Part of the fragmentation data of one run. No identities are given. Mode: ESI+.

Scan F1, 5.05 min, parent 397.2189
s above 33% of base peak:
397.216
m 8-33%:
105.068,125.096,133.102,170.076,227.128,228.132,378.268,395.213
w below 8%:
81.068,137.095,144.085,169.117,170.152,183.134,189.112,203.068,209.115,220.097,221.159,227.062,247.223,250.113,263.165,274.162,279.169,289.164,309.690,335.007,339.704,352.711,353.137,353.241,359.222,359.252,359.664

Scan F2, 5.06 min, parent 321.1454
s above 33% of base peak:
227.059,245.070,263.079
m 8-33%:
83.054,83.087,93.073,125.093,159.120,170.057,171.033,177.120,189.040,189.114,207.050,236.100,246.072,264.011,281.090,319.106,319.201
w below 8%:
127.070,131.088,133.069,135.127,140.122,153.021,161.062,166.077,171.082,179.035,193.043,199.095,201.083,215.058,231.050,294.172

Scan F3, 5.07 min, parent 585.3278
s above 33% of base peak:
227.124,397.217,583.303,585.333
m 8-33%:
89.058,93.072,97.100,107.084,125.098,133.085,133.117,153.090,165.125,177.095,183.102,189.115,228.131,249.125,267.153,277.212,323.251,333.205,381.221,383.239,388.236,398.207,415.240,425.250,533.320,551.324,553.312,567.320,569.304,569.332,582.335,583.339

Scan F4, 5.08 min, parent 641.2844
s above 33% of base peak:
227.128,641.285
m 8-33%:
125.095,171.103,227.059,245.069,263.079,453.178,471.196,638.352,639.340
w below 8%:
89.058,143.110,153.092,155.109,157.084,187.134,189.110,209.047,213.112,215.131,227.171,228.132,319.108,401.221,415.159,454.185,455.178,455.227,456.238,469.240,595.349,608.304,609.340,623.387,639.269

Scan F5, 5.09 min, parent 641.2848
s above 33% of base peak:
227.127,453.176,639.338,641.286
m 8-33%:
89.058,121.099,123.113,125.097,133.084,171.104,187.135,206.098,209.049,213.111,215.126,227.055,245.073,263.077,301.096,305.240,320.107,321.202,397.157,415.167,471.188,623.358,625.320,637.406,638.335,638.367,639.291
w below 8%:
97.063,167.107,168.110,397.213,453.132

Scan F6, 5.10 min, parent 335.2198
s above 33% of base peak:
335.218
m 8-33%:
123.011,244.851,263.078,333.201
w below 8%:
87.082,93.066,99.079,107.087,109.068,135.081,137.056,141.094,146.069,156.094,165.118,189.140,211.059,231.119,245.179,271.085,275.172,287.197,289.220,290.208,299.162,301.188,305.088,311.157,317.248,318.244,320.237,324.119,325.224,333.142

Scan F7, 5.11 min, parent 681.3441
s above 33% of base peak:
681.346
m 8-33%:
678.409,679.335,679.386,679.463
w below 8%:
105.068,133.087,143.102,171.106,173.132,181.179,184.069,191.107,193.122,209.114,215.126,227.128,265.147,277.215,305.146,373.222,407.223,415.236,437.214,467.317,489.325,493.242,526.745,642.399,663.375,664.365,665.353,669.371,677.410,678.313,678.906

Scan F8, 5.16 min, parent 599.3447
s above 33% of base peak:
227.129,415.234,439.234,596.318,597.318
m 8-33%:
133.082,153.089,154.137,166.093,171.103,181.124,189.086,189.118,193.104,195.142,245.128,255.134,283.148,293.212,323.254,327.204,337.241,355.220,370.196,373.219,397.224,411.235,413.264,416.232,440.240,521.329,565.331,581.317,582.333,583.337,585.328

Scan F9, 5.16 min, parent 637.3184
s above 33% of base peak:
634.368,634.871,635.373,637.320
m 8-33%:
89.061,199.137,207.099,215.128,224.158,227.129,245.075,273.176,277.232,321.254,322.171,331.189,449.206,451.239,635.306,635.435
w below 8%:
125.092,161.093,211.092,252.204,292.229,301.679,318.216,339.182,409.206,439.194,449.295,453.237,477.314,492.268,505.311,598.333

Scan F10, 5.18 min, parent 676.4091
s above 33% of base peak:
89.058,215.127,227.129,321.243,365.232,415.231,485.271,657.366,673.382,674.389
m 8-33%:
145.101,153.092,169.096,177.112,184.075,199.137,233.190,269.144,291.187,331.165,331.186,337.240,361.233,363.213,393.202,469.273,474.246,485.335,637.385,639.339,659.375,665.861,673.292,674.452,674.636,674.883

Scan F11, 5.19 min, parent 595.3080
s above 33% of base peak:
595.306
m 8-33%:
167.105,407.208,437.211,592.356,593.326,593.357
w below 8%:
89.060,109.099,133.102,165.129,173.112,181.084,189.110,199.130,209.116,227.129,231.121,245.136,323.256,339.257,353.241,355.215,367.172,387.224,395.202,399.890,427.300,429.209,437.272,459.268,510.278,576.353,577.363,581.347,591.849

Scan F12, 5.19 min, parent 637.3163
s above 33% of base peak:
634.368,634.871,635.370,637.315
m 8-33%:
125.091,133.095,143.066,147.048,151.112,161.135,199.134,211.092,215.059,215.128,222.105,228.133,239.131,263.078,277.224,319.189,323.233,331.186,335.196,347.198,349.200,393.228,402.129,409.340,437.213,449.214,605.413,621.343,633.403,635.261,635.309,635.451

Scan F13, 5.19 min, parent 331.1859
s above 33% of base peak:
331.189
m 8-33%:
237.217,267.151
w below 8%:
93.066,97.102,103.038,111.044,130.084,143.109,149.092,173.125,187.210,195.139,197.198,199.126,203.093,209.152,213.106,217.211,220.086,239.175,242.119,242.162,249.222,257.072,264.121,267.193,292.181,297.203,297.240,298.171,312.279,313.181,315.209,329.134,329.265

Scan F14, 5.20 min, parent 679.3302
s above 33% of base peak:
677.394,679.331
m 8-33%:
157.099,184.073,195.100,199.134,207.053,215.127,227.131,291.202,335.223,491.226,637.351,663.385,675.380,676.377,676.417,676.874,677.319
w below 8%:
125.097,151.078,163.107,197.135,209.156,221.179,223.129,227.063,361.189,366.348,384.151,437.230,461.229,501.294,548.315,645.379,659.359

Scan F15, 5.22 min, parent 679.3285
s above 33% of base peak:
184.076,676.385,677.373,679.326
m 8-33%:
109.102,110.107,125.093,127.074,133.100,175.112,211.093,215.125,321.172,323.257,365.218,392.210,407.255,437.206,441.292,451.237,461.262,491.233,655.704,661.421,663.434,675.848,675.890,676.897,677.308,677.436
w below 8%:
111.082,113.089,123.081,163.109,207.140,670.446

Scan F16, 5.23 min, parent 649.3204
s above 33% of base peak:
649.320
m 8-33%:
646.364,647.347,647.372
w below 8%:
133.084,133.102,149.093,163.074,177.114,179.104,201.164,215.128,221.140,227.103,227.131,227.164,249.042,249.114,263.145,291.209,305.177,335.220,355.214,377.217,379.191,423.206,425.221,451.221,461.209,468.249,611.368,630.411,631.362,645.406,646.424,646.847

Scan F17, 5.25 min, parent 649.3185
s above 33% of base peak:
649.320
m 8-33%:
127.115,249.110,646.362,646.414,647.369
w below 8%:
79.054,127.070,133.098,139.074,141.090,155.111,163.110,164.047,184.076,193.121,205.118,227.126,245.070,269.198,287.172,307.152,333.207,335.192,367.165,387.232,459.276,461.221,475.243,476.307,479.199,563.341,581.298,628.361,645.393,646.890

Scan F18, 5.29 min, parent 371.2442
s above 33% of base peak:
371.239
m 8-33%:
97.104,125.094,127.110,131.083,145.046,153.123,167.103,171.098,189.107,189.165,209.160,227.121,233.224,287.143,298.168,328.250,347.653,354.237,358.011,361.033,361.182,369.259,369.292
w below 8%:
101.060,109.102,119.087,150.076,163.112,169.013,196.076,219.217,268.258,284.178,294.222,330.129

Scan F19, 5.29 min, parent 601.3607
s above 33% of base peak:
599.374
m 8-33%:
99.046,142.085,151.111,155.104,177.108,189.105,211.150,227.126,245.142,251.130,275.199,293.213,385.227,387.229,395.247,396.266,411.235,413.218,441.261,563.328,565.340,566.329,567.329,581.330,583.346,584.354,584.402,585.337,585.379,598.288,598.343
w below 8%:
155.080,425.265,549.291,584.309

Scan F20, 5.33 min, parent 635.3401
s above 33% of base peak:
635.342
m 8-33%:
249.110,632.370,632.861,633.379
w below 8%:
125.093,133.088,139.111,151.111,153.089,177.111,183.109,189.115,193.016,199.137,215.124,218.131,277.206,278.216,317.210,359.159,381.220,403.207,405.220,409.225,439.178,447.236,449.242,475.232,489.279,575.400,603.356,610.342,615.351,617.368,631.353

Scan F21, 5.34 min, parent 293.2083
s above 33% of base peak:
293.208
m 8-33%:
83.053,91.053,143.070,148.058,179.107,247.083,271.034,277.198,278.230,281.124,282.140,291.196
w below 8%:
101.018,107.088,121.103,133.117,139.073,151.107,151.155,157.102,161.096,165.083,175.102,177.041,195.118,205.128,211.174,227.060,231.176,255.119,277.257,277.944

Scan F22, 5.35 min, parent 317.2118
s above 33% of base peak:
317.208
m 8-33%:
81.071,93.068,95.086,96.093,113.097,119.047,125.097,135.082,135.117,143.090,152.082,160.052,163.118,185.134,187.103,189.127,191.100,203.121,215.146,229.160,230.127,233.119,245.153,253.197,264.198,271.202,279.234,282.276,283.163,298.220,299.199
w below 8%:
109.103,111.081,134.103,150.101

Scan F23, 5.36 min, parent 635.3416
s above 33% of base peak:
633.367,635.338
m 8-33%:
199.132,249.110,447.240,619.387,632.362,632.469
w below 8%:
97.063,133.082,139.109,145.102,163.110,183.107,184.073,187.103,193.119,205.165,223.098,227.128,231.142,247.131,277.099,291.161,307.222,314.174,333.207,334.182,338.169,362.152,409.204,475.230,581.382,597.357,615.374,632.887

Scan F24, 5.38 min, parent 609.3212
s above 33% of base peak:
609.327
m 8-33%:
421.218,606.345,607.354
w below 8%:
81.068,83.087,109.097,131.082,133.084,147.075,153.090,177.125,189.112,193.123,197.116,215.129,238.122,239.084,245.156,255.158,297.131,347.203,369.219,393.235,413.239,416.364,425.247,425.276,427.351,437.209,453.237,592.372,593.374,595.355,606.424,607.400

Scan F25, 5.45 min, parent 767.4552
s above 33% of base peak:
767.457
m 8-33%:
227.123,369.198,579.352,765.435,765.926
w below 8%:
117.071,133.092,151.111,153.094,171.100,183.102,185.118,211.091,277.093,301.173,317.203,336.181,353.224,367.208,408.081,429.219,439.239,504.284,577.333,578.317,584.852,613.045,613.345,763.460,764.415,764.454,764.484,764.947,765.057,765.555

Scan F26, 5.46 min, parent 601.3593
s above 33% of base peak:
171.102,189.109,227.127,397.219,413.257,415.230,583.351,599.356
m 8-33%:
81.072,97.097,107.084,131.079,133.099,145.099,171.134,192.113,201.158,213.108,216.101,221.155,228.132,233.121,245.138,277.172,291.198,293.210,303.210,321.244,333.208,416.207,461.303,563.316,567.313,581.336,585.340,598.351

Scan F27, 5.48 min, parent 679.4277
s above 33% of base peak:
676.372,677.406,679.420
m 8-33%:
91.053,137.095,145.100,153.081,171.106,181.120,184.069,201.112,215.128,223.168,227.129,231.132,237.110,253.135,265.104,267.161,347.211,367.296,370.179,488.348,561.315,601.368,623.332,643.364,643.414,662.421,665.366,675.360,675.398,676.448,676.502,676.907,677.904

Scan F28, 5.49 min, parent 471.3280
s above 33% of base peak:
469.314,471.327
m 8-33%:
293.208,468.303,469.270
w below 8%:
81.074,97.099,107.087,140.037,140.119,157.062,159.115,165.093,193.081,197.113,199.132,202.137,215.128,227.126,229.183,239.138,251.115,291.277,299.125,315.187,319.232,322.185,323.264,349.160,402.223,427.316,437.336,453.333,455.289,463.741,468.775

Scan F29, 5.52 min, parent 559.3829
s above 33% of base peak:
559.383
m 8-33%:
227.127,556.352,557.316,557.363
w below 8%:
89.058,95.083,125.096,133.091,137.058,139.113,153.068,171.111,177.114,189.111,198.085,233.115,245.138,249.149,261.166,263.084,273.032,352.199,355.235,371.241,385.207,387.238,399.235,402.227,419.237,429.253,539.360,541.336,541.380,542.363,557.833

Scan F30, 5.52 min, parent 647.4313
s above 33% of base peak:
645.403,647.432
m 8-33%:
259.169,319.227,644.346,644.392,645.314,645.358,645.873
w below 8%:
81.072,101.056,119.085,127.036,137.132,139.070,143.105,151.080,189.111,191.182,199.127,205.119,213.123,231.058,254.135,275.153,301.213,305.244,324.156,465.216,475.260,500.737,503.282,559.823,609.410,611.432,627.378

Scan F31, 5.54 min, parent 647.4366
s above 33% of base peak:
645.375,647.433
m 8-33%:
259.166,260.169,349.196,613.416,627.426,644.396,645.326
w below 8%:
99.045,125.097,171.111,199.132,215.127,217.095,221.129,227.142,249.116,251.132,251.199,285.105,293.212,401.212,419.293,429.264,437.241,445.271,468.257,489.265,491.325,525.123,610.417,627.367,629.402,643.418,643.848

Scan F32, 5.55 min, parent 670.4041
s above 33% of base peak:
305.243,667.366,668.383,670.399
m 8-33%:
102.072,119.087,125.088,167.108,175.113,177.113,183.115,198.103,215.133,220.084,227.127,263.154,275.126,277.164,291.188,299.181,313.176,323.258,325.238,325.270,361.166,454.271,465.297,480.287,501.289,575.363,650.394,653.372,653.445,657.444,667.901,668.884

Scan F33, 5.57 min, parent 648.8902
s above 33% of base peak:
89.062,133.082,193.121,259.177,333.211,645.375,645.416,646.396,646.451,647.342,648.893
m 8-33%:
79.055,113.102,141.095,155.102,163.110,191.106,201.127,227.126,245.200,251.085,251.126,260.172,263.231,300.216,305.207,305.248,335.187,335.211,347.218,597.325,611.424,628.441,631.386,634.379,645.890

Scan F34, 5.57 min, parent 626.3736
s above 33% of base peak:
623.030
m 8-33%:
541.010,622.029,623.357,624.032,626.372
w below 8%:
245.935,291.936,393.965,624.355

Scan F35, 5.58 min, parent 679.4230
s above 33% of base peak:
677.349,679.417
m 8-33%:
491.309,676.374,677.391
w below 8%:
133.088,139.070,177.114,183.098,183.118,184.078,185.116,189.111,197.128,215.129,217.079,227.128,239.164,245.142,249.155,307.260,319.185,321.241,337.243,349.243,483.328,492.312,535.312,623.377,643.388,645.377,659.381,659.411,669.406,676.417,676.451

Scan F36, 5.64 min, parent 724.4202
s above 33% of base peak:
133.089,215.131,227.126,227.202,415.232,707.441,721.399,722.421,724.421
m 8-33%:
81.072,127.107,139.085,143.107,151.113,173.121,189.118,213.110,229.126,239.167,273.214,291.193,333.191,339.258,373.195,383.217,480.295,483.346,535.318,691.385,706.431,714.436,720.402,720.929,721.505,721.932,722.907

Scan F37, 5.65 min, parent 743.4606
s above 33% of base peak:
189.108,211.132,227.128,227.199,245.140,293.215,397.218,415.231,537.339,707.443,740.412,741.408
m 8-33%:
83.087,125.099,146.105,171.103,177.112,185.079,193.123,209.119,215.125,223.145,275.190,393.227,399.232,416.239,437.258,520.309,607.336,609.360,689.409,708.443,725.410,726.494,739.416,741.448

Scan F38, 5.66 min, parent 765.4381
s above 33% of base peak:
763.423,765.439
m 8-33%:
199.132,227.127,227.202,279.148,349.196,609.331,761.437,762.441
w below 8%:
125.096,133.090,143.105,147.040,187.123,189.104,209.121,215.131,231.139,259.153,261.132,309.212,335.220,347.142,387.228,437.686,613.351,625.324,727.463,730.395,745.394,745.476,750.568,757.449,761.391,761.933

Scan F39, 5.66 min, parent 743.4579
s above 33% of base peak:
189.111,227.125,397.222,415.233,741.427
m 8-33%:
121.099,133.086,199.130,215.125,227.202,259.149,293.210,387.241,399.188,399.236,400.245,416.234,437.252,455.273,483.369,519.333,537.334,538.341,551.312,569.337,570.338,607.350,689.431,707.433,708.435,710.456,739.434,739.936,740.438,741.329,741.937

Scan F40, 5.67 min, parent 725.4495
s above 33% of base peak:
227.198,722.428,723.373,723.426,723.923
m 8-33%:
87.043,89.061,125.095,127.118,133.087,151.108,175.108,189.112,197.113,213.108,227.130,229.205,245.140,275.197,277.181,277.213,296.087,307.260,387.212,397.221,414.222,415.220,437.249,585.356,651.344,704.451,705.459,709.413,721.379,722.919,722.965
